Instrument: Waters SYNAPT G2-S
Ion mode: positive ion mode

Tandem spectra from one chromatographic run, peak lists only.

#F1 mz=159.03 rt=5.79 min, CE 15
{"mz": [62.99,78.98,79.89,85.00,97.06,101.00,110.99,111.01,113.00,113.03,115.01,116.99,117.99,119.01,129.02,129.03,131.00,132.06,141.02,147.03,159.03,159.03], "intensity": [32,26,18,24,11,16,13,11,11,9,13,100,17,15,28,20,21,10,21,9,20,36]}

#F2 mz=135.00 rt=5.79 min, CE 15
{"mz": [79.98,104.99,135.00], "intensity": [23,36,100]}

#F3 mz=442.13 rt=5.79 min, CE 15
{"mz": [78.98,113.01,129.02,134.93,136.00,137.71,158.94,159.02,159.03,174.45,198.90,208.02,214.98,235.02,235.03,261.03,391.02,392.01,406.12,425.08], "intensity": [36,27,34,20,30,14,30,26,100,28,20,18,27,16,24,39,15,20,34,22]}

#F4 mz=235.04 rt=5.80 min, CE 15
{"mz": [62.99,78.98,83.01,97.98,135.00,135.07,138.94,139.94,141.95,150.11,156.94,156.95,159.03,161.28,166.09,166.93,172.95,199.06,217.03,224.08,229.94,235.03], "intensity": [9,12,17,8,7,7,91,22,7,7,11,9,10,10,28,16,13,8,21,14,9,100]}

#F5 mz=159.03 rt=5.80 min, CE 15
{"mz": [60.12,79.05,85.01,87.02,97.00,99.00,101.00,101.99,103.01,113.00,116.99,116.99,127.01,129.03,129.06,131.00,139.28,159.03,159.03], "intensity": [15,25,17,70,15,15,20,16,89,27,20,22,10,40,13,100,14,29,17]}

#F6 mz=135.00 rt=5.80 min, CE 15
{"mz": [78.98,79.13,83.05,95.04,107.05], "intensity": [54,63,76,100,100]}

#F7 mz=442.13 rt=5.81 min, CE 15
{"mz": [69.07,79.05,89.05,96.99,112.99,123.07,131.00,152.97,157.01,158.96,159.03,167.00,180.93,315.12,316.89,349.97,360.91,385.15,390.73,391.02,400.91,417.09], "intensity": [17,13,12,10,8,9,23,25,21,11,100,9,13,11,27,21,15,28,8,44,17,23]}

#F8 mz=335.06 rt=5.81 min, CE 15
{"mz": [78.98,122.95,124.94,138.94,139.94,140.93,140.95,146.94,156.95,159.03,162.97,162.98,164.95,166.93,174.97,190.96,194.96,200.98,201.98,218.99,261.03,262.04], "intensity": [13,38,15,100,14,12,12,12,44,30,13,13,32,10,11,15,15,18,15,58,58,19]}

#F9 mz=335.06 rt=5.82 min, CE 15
{"mz": [78.98,81.06,113.00,122.95,138.94,139.94,140.94,140.95,146.94,156.95,159.03,162.97,164.95,172.95,190.96,194.96,200.99,201.98,202.96,218.99,220.00,261.03], "intensity": [8,10,9,30,100,11,7,19,9,42,17,14,24,8,28,19,25,10,9,52,8,54]}

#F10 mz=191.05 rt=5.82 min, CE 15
{"mz": [57.40,60.90,62.48,71.19,84.16,94.99,102.96,105.91,108.10,108.25,108.36,111.81,111.86,115.70,123.27,123.72,138.01,149.26,152.65,160.08,162.16,178.43], "intensity": [62,70,64,60,65,80,65,70,78,58,72,58,59,64,60,100,73,75,82,58,77,67]}

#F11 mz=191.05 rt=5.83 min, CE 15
{"mz": [56.42,62.98,76.21,78.98,81.47,88.26,94.99,101.00,102.67,103.01,103.65,106.56,107.01,115.42,121.01,122.74,133.02,150.09,156.95,158.02,159.92,173.03], "intensity": [15,100,16,20,41,19,16,52,17,25,15,14,28,24,20,24,15,13,13,10,11,18]}

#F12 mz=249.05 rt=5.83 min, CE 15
{"mz": [54.24,59.27,83.12,95.48,101.83,101.91,109.71,114.62,134.43,142.05,144.91,149.92,150.76,161.87,183.19,199.88,205.99,226.04,227.19,227.30,246.97,249.05], "intensity": [40,39,65,52,42,60,65,90,42,48,63,45,88,78,47,45,61,44,43,66,87,100]}

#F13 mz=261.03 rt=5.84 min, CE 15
{"mz": [72.04,92.05,103.05,112.99,122.95,123.95,134.09,138.94,140.58,144.67,144.94,146.95,146.98,158.34,162.97,162.98,165.95,173.42,194.08,200.98,220.00,245.81], "intensity": [22,25,24,28,24,19,20,100,27,21,16,16,43,16,73,17,25,16,67,28,17,25]}

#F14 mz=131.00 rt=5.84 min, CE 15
{"mz": [62.41,78.98,113.06], "intensity": [100,100,93]}

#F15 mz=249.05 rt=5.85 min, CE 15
{"mz": [97.07,122.95,138.94,140.96,160.56,181.02,190.05,204.11,230.04,231.04,233.11,249.05], "intensity": [29,25,21,14,13,16,19,41,13,13,17,100]}

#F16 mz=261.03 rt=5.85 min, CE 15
{"mz": [69.04,120.07,122.95,131.00,134.95,136.00,138.94,146.94,146.98,150.95,153.01,156.95,159.03,162.97,164.95,176.99,185.02,209.74,214.04,216.09,218.17,218.99], "intensity": [15,15,100,23,20,14,57,24,15,18,17,19,40,33,38,21,14,18,16,16,57,49]}

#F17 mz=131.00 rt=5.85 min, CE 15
{"mz": [78.98,86.98,98.00,105.24,116.99,117.84], "intensity": [86,53,53,63,100,57]}

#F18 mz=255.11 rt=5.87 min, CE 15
{"mz": [58.37,75.00,85.24,102.91,119.20,121.41,126.17,127.86,128.28,138.00,138.94,153.52,154.96,156.46,157.50,167.31,199.84,202.07,212.46,225.04,233.68,244.56], "intensity": [52,38,67,90,37,39,37,66,35,37,100,33,39,37,43,37,37,57,39,35,34,41]}

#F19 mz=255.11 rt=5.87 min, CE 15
{"mz": [63.31,80.97,85.07,99.00,103.01,124.25,128.04,138.09,138.94,139.93,140.93,149.01,156.95,159.03,160.03,178.04,194.96,202.07,203.35,219.66,230.12,255.12], "intensity": [36,26,14,16,33,19,15,21,100,26,20,14,34,25,17,17,23,21,17,18,22,17]}

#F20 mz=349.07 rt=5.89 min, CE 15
{"mz": [66.76,68.80,73.09,116.14,122.94,123.55,138.94,140.96,162.97,164.95,166.95,190.96,190.97,200.98,216.70,218.99,220.97,231.28,234.98,261.03,295.74,321.68], "intensity": [63,63,64,32,47,34,100,26,70,44,31,52,48,99,26,79,28,26,29,58,36,38]}

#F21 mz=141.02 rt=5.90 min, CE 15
{"mz": [64.18,70.06,85.07,87.61,90.09,124.97,138.83], "intensity": [77,46,66,100,27,45,34]}

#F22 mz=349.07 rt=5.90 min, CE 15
{"mz": [78.98,79.05,122.95,138.94,138.94,139.94,140.93,156.95,162.97,164.95,190.97,191.96,200.97,200.99,203.96,218.99,219.99,224.06,261.03,276.01,305.05,306.96], "intensity": [11,12,67,20,26,11,11,25,17,29,27,13,12,18,12,100,20,10,83,13,11,9]}

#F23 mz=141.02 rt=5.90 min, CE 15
{"mz": [102.06,103.01,141.11], "intensity": [100,38,45]}

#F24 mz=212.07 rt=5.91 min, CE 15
{"mz": [55.04,60.99,66.38,67.16,78.98,86.06,93.37,97.13,112.89,118.67,127.56,129.10,133.60,135.00,138.94,148.21,159.04,161.83,176.31,189.28,199.72,206.56], "intensity": [62,94,57,69,44,94,100,44,73,45,70,52,46,46,58,48,63,49,47,44,58,52]}

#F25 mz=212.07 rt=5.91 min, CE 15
{"mz": [82.06,83.00,96.73,103.01,104.93,113.10,123.11,123.94,126.09,131.01,132.98,140.96,149.10,151.51,154.11,156.95,159.03,159.81,181.39,186.99,189.09,196.06], "intensity": [28,41,43,32,32,69,26,51,60,100,32,54,54,74,32,29,32,31,40,50,40,66]}

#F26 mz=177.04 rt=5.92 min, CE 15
{"mz": [54.65,66.56,68.00,78.98,89.05,101.00,101.66,103.01,103.42,114.00,116.26,116.99,118.72,128.35,135.00,136.97,139.30,141.02,143.38,155.50,159.03,160.09], "intensity": [38,31,27,93,37,41,100,28,42,27,32,49,35,71,51,43,34,45,27,41,91,68]}

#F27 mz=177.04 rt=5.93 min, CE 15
{"mz": [57.81,62.01,78.98,79.21,85.10,87.02,92.44,96.51,103.01,104.99,105.04,109.05,116.99,131.04,131.62,135.00,141.02,144.67,147.65,151.41,159.03,160.03], "intensity": [19,45,46,25,22,15,33,15,49,19,15,31,48,19,23,65,47,16,38,14,100,17]}

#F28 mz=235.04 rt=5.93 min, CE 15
{"mz": [51.49,51.57,53.73,86.94,91.21,103.34,107.16,109.19,111.55,120.93,138.94,144.88,145.35,156.94,156.95,166.83,171.49,173.70,215.71,230.10,235.03,235.04], "intensity": [24,16,18,24,16,21,20,21,22,22,96,27,21,18,20,28,19,17,18,17,20,100]}

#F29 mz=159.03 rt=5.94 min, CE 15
{"mz": [53.36,57.03,62.99,85.00,85.01,87.02,89.00,97.23,108.33,113.00,115.01,116.99,116.99,117.99,123.61,128.72,129.02,131.00,133.05,141.02,156.16,159.04], "intensity": [78,17,56,18,16,13,20,14,17,23,40,63,67,27,29,31,20,100,14,17,13,29]}

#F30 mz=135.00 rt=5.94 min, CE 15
{"mz": [66.24,78.98,78.98,79.98,89.80,119.02], "intensity": [22,48,100,23,46,32]}
